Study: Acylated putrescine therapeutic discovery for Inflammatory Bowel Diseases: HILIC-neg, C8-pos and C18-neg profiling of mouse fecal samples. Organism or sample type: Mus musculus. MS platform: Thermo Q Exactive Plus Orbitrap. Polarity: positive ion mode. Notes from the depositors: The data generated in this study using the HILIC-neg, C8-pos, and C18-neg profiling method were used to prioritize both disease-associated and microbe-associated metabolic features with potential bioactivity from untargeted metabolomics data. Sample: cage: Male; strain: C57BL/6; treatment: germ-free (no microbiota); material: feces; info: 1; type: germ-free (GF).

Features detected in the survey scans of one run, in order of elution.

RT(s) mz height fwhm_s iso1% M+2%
35 507.129 3.8e5 2 - -
35 301.150 3.7e5 6 13 -
35 299.121 3.3e5 2 - -
35 331.148 2.8e5 4 - -
35 225.132 2.7e5 2 - -
35 433.093 2.1e5 2 - -
35 611.119 1.8e5 1 - -
35 663.132 1.8e5 1 - -
35 343.123 9.7e5 5 12 -
35 236.149 9.3e5 6 12 -
35 228.146 7.2e5 2 - -
35 227.079 6.5e5 3 - -
35 255.134 5.8e5 9 - -
35 846.308 4.3e5 4 34 11
35 287.117 3.4e5 6 - -
35 332.131 3.1e5 2 - -
35 282.048 2.8e5 2 - -
35 497.147 2.6e5 4 - -
35 288.107 2.3e5 6 - -
35 474.158 2.2e5 4 - -
35 622.198 2.1e5 4 - -
35 387.087 2.1e5 2 - -
35 221.042 1.9e5 2 - -
35 609.161 1.8e5 2 - -
35 272.135 1.7e5 3 - -
36 266.075 8.3e5 3 - -
36 505.176 7.2e5 5 24 -
36 509.148 6.0e5 5 23 -
36 417.160 5.8e5 5 16 -
36 255.107 3.6e5 5 - -
36 307.100 3.0e5 4 - -
36 308.134 2.0e5 6 - -
36 460.146 1.9e5 3 - -
36 367.121 1.6e5 5 - -
36 585.117 9.1e5 2 21 33
36 447.158 8.9e5 4 17 -
36 363.069 7.9e5 4 - -
36 266.054 3.6e5 3 - -
36 337.110 2.3e5 4 - -
36 463.132 2.3e5 3 - -
